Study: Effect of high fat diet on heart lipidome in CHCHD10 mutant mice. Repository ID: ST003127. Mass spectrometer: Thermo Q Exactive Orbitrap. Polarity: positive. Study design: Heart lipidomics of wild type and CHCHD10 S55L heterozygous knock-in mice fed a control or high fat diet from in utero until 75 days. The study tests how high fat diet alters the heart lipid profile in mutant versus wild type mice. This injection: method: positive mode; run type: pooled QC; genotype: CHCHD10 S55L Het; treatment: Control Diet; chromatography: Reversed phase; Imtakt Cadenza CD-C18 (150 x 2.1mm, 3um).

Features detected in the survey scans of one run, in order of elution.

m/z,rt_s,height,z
601.5178,932,7.6e6,1
861.5446,932,3.8e6,1
718.5371,932,2.0e6,-
762.5067,933,3.5e6,1
937.6757,933,1.2e6,-
882.5977,935,7.9e6,1
759.5627,935,3.2e6,1
688.4888,935,2.1e6,-
838.5344,935,8.0e5,-
747.5156,937,6.9e6,1
928.5899,937,6.3e5,-
701.5555,937,4.2e5,-
769.4979,939,5.9e6,1
887.5607,939,3.0e6,1
909.5442,939,2.2e6,1
715.5740,939,1.8e6,1
785.4686,939,1.1e6,-
689.4938,939,5.9e5,-
992.6392,939,5.6e5,-
724.6293,939,5.4e5,-
633.5075,939,5.3e5,-
1189.6849,939,4.6e5,-
705.5231,939,4.2e5,-
904.5884,940,7.4e6,1
627.5332,940,5.2e6,1
720.4952,940,3.2e6,1
1167.7017,940,1.6e6,1
632.5271,940,1.2e6,1
313.2728,940,9.5e5,-
794.5323,940,9.1e5,-
810.4998,940,7.7e5,-
791.4782,940,7.2e5,-
1024.6749,940,6.4e5,1
844.5812,940,4.8e5,-
934.5995,940,4.5e5,-
790.5584,941,5.0e6,1
1197.7446,941,1.7e6,1
564.4279,941,1.6e6,-
553.3882,941,1.5e6,1
1046.6576,941,6.9e5,1
742.4754,941,6.6e5,-
569.3626,941,5.6e5,-
746.5590,941,4.4e5,-
890.5726,943,5.1e6,1
613.5179,943,3.6e6,1
795.5115,943,2.2e6,1
873.5457,943,2.1e6,1
895.5290,943,1.9e6,1
750.5045,943,8.7e5,1
925.5153,943,5.4e5,-
576.4651,943,4.6e5,-
664.5144,943,4.3e5,-
773.5320,944,1.4e6,1
575.4437,944,4.6e5,-
788.5566,946,4.9e6,1
728.6029,946,1.2e6,1
822.5972,946,1.2e6,1
836.5163,946,7.1e5,-
565.4310,946,6.4e5,-
776.5809,946,5.3e5,-
1181.7492,947,7.8e6,1
814.5356,947,5.2e6,1
392.2867,947,4.4e5,-
375.1753,947,4.1e5,-
617.5132,947,4.0e5,-
736.4867,948,1.9e6,1
548.5394,948,6.3e5,-
1163.7389,948,5.0e5,1
890.6507,948,4.7e5,-
793.5078,948,4.5e5,-
786.4992,950,5.4e6,1
810.5279,950,2.8e6,1
777.5307,950,2.7e6,-
802.4770,950,1.8e6,1
777.6116,950,7.9e5,-
821.5867,950,6.6e5,-
916.5887,950,6.4e5,1
732.5425,950,5.7e5,-
710.5912,950,4.5e5,-
338.3408,950,4.0e5,-
573.4862,950,4.0e5,-
639.5332,950,3.9e5,-
740.5573,951,3.6e6,1
779.5380,951,2.2e6,-
808.4829,951,3.8e5,-
746.5108,953,2.8e6,-
880.5804,953,1.6e6,1
754.5499,953,1.6e6,-
813.5003,953,1.3e6,1
962.6286,953,7.5e5,-
623.5016,953,6.0e5,-
896.5565,953,4.0e5,-
775.5463,954,8.5e6,1
797.5278,954,6.9e6,1
819.5100,954,5.4e5,-
760.5642,954,4.8e5,-
876.6655,954,4.3e5,-
778.5349,955,4.8e6,-
794.5083,955,1.2e6,-
820.5811,955,1.2e6,-
826.5948,955,1.1e6,1
800.5788,955,5.2e5,1
908.6155,955,4.6e5,-
722.5669,955,3.8e5,-
876.6221,955,3.8e5,-
870.5370,957,3.2e6,1
832.5002,957,2.6e6,1
776.5204,957,2.6e6,-
832.5176,957,2.0e6,-
892.5687,957,2.0e6,1
750.5624,957,5.0e5,-
802.5922,957,4.7e5,-
790.5353,958,6.1e6,1
766.5710,958,4.1e6,1
745.5831,958,9.5e5,-
734.5749,959,6.9e5,-
850.5958,959,6.4e5,-
830.0563,961,9.0e5,-
844.5240,962,8.4e6,1
790.5723,965,4.8e6,1
589.5189,965,1.5e6,-
742.5607,968,7.7e6,1
818.0552,968,1.9e6,-
772.5758,969,3.0e6,-
569.5404,971,2.5e6,-
601.5180,972,6.3e6,1
861.5424,973,3.1e6,1
599.5015,975,1.8e6,-
838.5511,975,1.2e6,-
878.5736,976,6.6e6,1
896.5602,976,2.2e6,1
816.5888,976,1.4e6,-
532.4102,976,8.9e5,-
762.5013,978,5.0e6,1
933.5434,978,3.0e6,1
870.5355,978,2.6e6,1
716.5580,978,1.5e6,1
815.5368,978,1.1e6,-
864.6186,978,8.6e5,-
747.5109,978,7.2e5,-
776.5810,979,1.9e6,-
480.5488,979,1.2e6,-
746.5583,979,8.2e5,-
627.5338,980,5.5e6,1
887.5614,980,3.7e6,1
909.5455,980,2.0e6,1
922.5769,980,1.8e6,1
882.5962,980,1.0e6,-
802.5926,980,9.4e5,-
786.5011,980,6.7e5,-
625.5162,980,4.7e5,-
904.5883,982,8.2e6,1
714.5056,982,6.0e6,1
778.5727,982,5.5e6,1
794.5080,982,5.3e6,1
884.6120,982,2.3e6,1
696.4937,982,1.3e6,-
810.4771,982,8.4e5,-
961.6709,982,4.9e5,-
718.5348,982,4.6e5,-
804.5517,983,1.8e6,-
748.5222,983,5.1e5,-
744.4931,984,1.6e6,1
736.4865,984,6.7e5,-
767.5338,984,5.3e5,-
389.3443,984,4.3e5,-
728.5174,986,5.5e6,1
841.5559,986,1.1e6,-
824.6156,986,5.7e5,-
818.5644,986,5.3e5,-
794.5660,987,7.0e6,1
912.6366,987,1.3e6,-
862.6211,987,1.2e6,1
743.5731,987,6.8e5,-
812.5395,990,1.8e6,-
804.5875,990,1.6e6,1
818.6043,990,1.4e6,1
796.5829,991,6.3e6,1
704.5248,991,3.7e6,-
752.5202,991,2.2e6,1
523.5996,991,1.1e6,-
685.5632,991,8.9e5,-
392.2866,992,3.8e5,-
862.5559,994,3.6e6,-
703.4725,994,2.0e6,-
874.4940,994,2.0e6,1
721.5833,994,1.4e6,-
722.5100,994,1.4e6,-
868.5663,994,1.2e6,-
754.5331,995,3.1e6,-
752.5566,995,1.7e6,-
816.5486,995,1.1e6,-
737.6392,996,7.2e6,-
766.5723,996,7.0e6,1
522.5965,996,2.2e6,-
854.5735,998,6.6e6,1
820.5206,998,2.7e6,-
787.5794,999,2.9e6,-
740.5563,999,2.2e6,-
690.5053,999,1.4e6,-
746.5113,1000,4.0e6,1
880.5886,1004,8.5e6,-
863.5613,1004,5.3e6,-
850.5586,1004,4.9e6,1
645.5444,1004,3.8e6,-
932.6139,1006,3.7e6,-
603.2912,1006,1.1e6,-
988.6818,1007,3.0e6,1
341.3043,1008,4.3e6,-
583.3236,1008,3.0e6,-
361.2728,1008,1.1e6,-
734.5097,1010,3.6e6,1
653.5487,1012,6.0e6,1
913.5777,1012,3.4e6,1
768.5888,1012,2.5e6,-
925.5135,1012,1.8e6,-
865.6407,1014,3.3e6,-
531.4066,1014,1.4e6,-
786.5014,1015,7.4e6,1
876.5718,1015,4.2e6,1
830.5648,1015,3.3e6,1
884.6141,1015,2.2e6,-
728.5211,1016,2.1e6,-
623.4677,1016,1.2e6,-
812.5165,1017,5.9e6,1
742.5747,1017,3.7e6,1
649.5186,1019,8.5e6,1
388.3413,1019,1.6e6,-
762.5259,1021,4.1e6,-
391.2833,1021,9.3e5,-
722.5106,1025,3.1e6,1
788.5387,1025,2.5e6,-
551.5024,1028,2.3e6,-
846.5969,1034,4.9e6,-
826.5578,1036,2.8e6,1
817.5549,1037,6.2e6,-
822.5406,1037,3.0e6,-
770.5630,1037,2.7e6,-
771.5131,1037,2.3e6,-
889.5679,1038,1.9e6,-
706.5407,1039,1.4e6,-
641.3027,1041,1.4e6,-
724.5269,1042,3.9e6,1
710.5114,1042,1.7e6,-
768.5892,1042,1.1e6,-
762.5028,1043,7.5e6,1
820.5460,1044,2.3e6,1
841.6405,1044,2.1e6,-
830.5660,1046,5.6e6,1
690.5413,1047,3.0e6,-
778.5346,1048,6.8e6,1
700.5703,1048,4.7e6,1
867.6555,1048,2.3e6,-
913.5795,1049,4.8e6,1
682.5595,1049,1.6e6,-
629.5765,1050,9.2e5,-
785.5105,1052,6.2e6,-
745.5577,1052,1.9e6,-
785.6617,1053,5.9e6,-
785.6464,1053,3.7e6,-
785.5268,1053,2.9e6,-
749.6149,1053,2.3e6,-
341.3041,1054,5.4e5,-
850.5566,1056,7.9e6,1
911.5593,1056,5.2e6,1
531.4064,1056,2.2e6,-
771.5715,1056,2.1e6,-
918.6852,1057,2.2e6,-
731.6033,1057,1.5e6,-
775.5934,1058,2.9e6,-
605.5398,1059,2.5e6,-
820.5796,1059,2.2e6,1
738.6223,1059,1.7e6,-
576.5696,1059,1.6e6,-
429.3718,1059,7.4e5,-
757.6368,1060,2.1e6,-
730.5377,1060,1.3e6,-
819.5717,1060,9.0e5,-
738.5034,1061,6.7e6,1
918.6052,1061,5.7e6,1
641.5495,1061,4.0e6,1
864.5700,1061,2.1e6,1
391.2833,1061,1.4e6,-
770.5643,1061,1.3e6,-
780.5880,1061,1.2e6,-
388.3413,1061,1.2e6,-
901.5785,1063,2.3e6,-
372.3180,1063,1.7e6,-
817.6410,1064,2.2e6,-
536.5031,1065,2.9e6,1
849.6455,1067,4.2e6,1
519.4954,1067,2.4e6,-
843.6564,1067,1.7e6,-
494.5652,1067,1.4e6,-
804.5513,1068,4.6e6,1
518.4924,1068,4.1e6,-
508.2812,1068,3.9e6,1
886.6288,1068,3.4e6,1
526.2923,1068,3.1e6,-
364.2601,1068,2.1e6,-
747.6001,1069,6.2e6,-
385.2729,1069,4.3e6,1
786.4791,1069,2.0e6,-
805.6416,1069,1.1e6,-
780.6318,1070,1.6e6,-
807.6354,1071,3.5e6,1
920.5985,1072,8.1e6,1
633.5222,1072,4.1e6,1
860.5417,1072,1.1e6,-
875.6609,1074,1.8e6,-
796.5264,1075,7.7e6,1
591.5333,1077,3.3e6,-
754.5379,1077,3.2e6,1
915.5962,1079,8.3e6,1
872.5523,1082,3.2e6,-
625.5189,1083,4.7e6,-
578.5221,1083,8.3e5,-
818.5694,1085,3.1e6,-
834.7743,1085,2.5e6,-
800.5552,1086,2.5e6,-
388.3410,1086,8.4e5,-
924.5968,1087,6.3e6,1
692.5221,1087,4.4e6,1
577.5174,1087,3.4e6,-
601.5174,1087,1.6e6,-
774.5065,1087,1.1e6,-
745.5429,1089,2.1e6,-
570.5465,1089,1.9e6,-
536.1643,1089,1.7e6,-
710.5586,1090,4.5e6,-
780.5892,1090,3.5e6,1
651.5332,1090,2.5e6,-
911.5627,1090,2.2e6,-
704.5202,1091,2.8e6,-
718.5355,1091,2.4e6,-
603.5337,1091,1.9e6,-
791.5399,1091,1.8e6,-
652.5370,1092,1.8e6,-
788.5426,1092,1.7e6,-
391.2831,1092,1.3e6,-
806.6039,1093,5.1e6,1
848.6121,1093,4.6e6,1
832.5843,1093,1.6e6,-
531.4064,1093,1.5e6,-
791.5738,1093,1.2e6,-
508.5806,1095,8.0e6,1
746.5082,1095,6.5e6,1
863.6327,1095,4.8e6,-
782.6027,1095,2.1e6,-
844.6175,1095,1.7e6,-
719.6036,1095,1.6e6,-
361.2727,1095,1.6e6,-
364.2602,1095,1.4e6,-
807.5698,1095,1.3e6,-
762.5412,1096,6.1e6,1
780.5518,1096,6.1e6,1
705.5265,1096,6.3e5,-
772.5242,1097,5.4e6,1
730.5381,1097,3.7e6,-
583.5074,1097,3.4e6,1
674.5114,1097,2.9e6,1
484.2810,1097,1.7e6,-
896.5977,1098,5.4e6,1
735.5159,1098,4.6e6,-
609.5224,1098,2.8e6,-
864.5717,1101,6.7e6,-
798.5389,1101,2.0e6,-
512.5298,1103,2.8e6,-
812.6831,1109,5.4e6,-
932.6205,1109,3.7e6,-
863.6327,1111,3.5e6,-
631.5641,1112,4.1e6,-
862.6297,1115,6.1e6,-
369.3507,1115,4.0e6,-
744.5889,1115,3.7e6,-
797.6184,1115,2.3e6,-
770.5594,1117,5.4e6,-
893.6715,1117,5.3e6,1
758.5700,1118,8.4e6,-
383.3301,1118,3.0e6,-
806.5670,1118,2.7e6,-
908.6192,1121,4.2e6,-
605.5483,1122,8.2e6,-
824.5532,1130,4.0e6,-
908.6198,1131,3.9e6,-
757.5535,1131,2.5e6,-
728.5553,1133,8.5e6,1
798.5956,1133,6.7e6,-
702.5447,1133,5.5e6,-
682.5375,1133,4.7e6,-
802.5712,1133,4.2e6,1
631.5653,1133,4.2e6,-
764.5583,1133,2.8e6,-
784.5828,1135,6.6e6,1
809.6492,1135,5.3e6,-
756.5512,1135,3.5e6,-
740.5205,1135,2.7e6,-
749.5294,1135,1.9e6,-
577.5190,1136,8.3e6,1
736.5743,1136,4.9e6,-
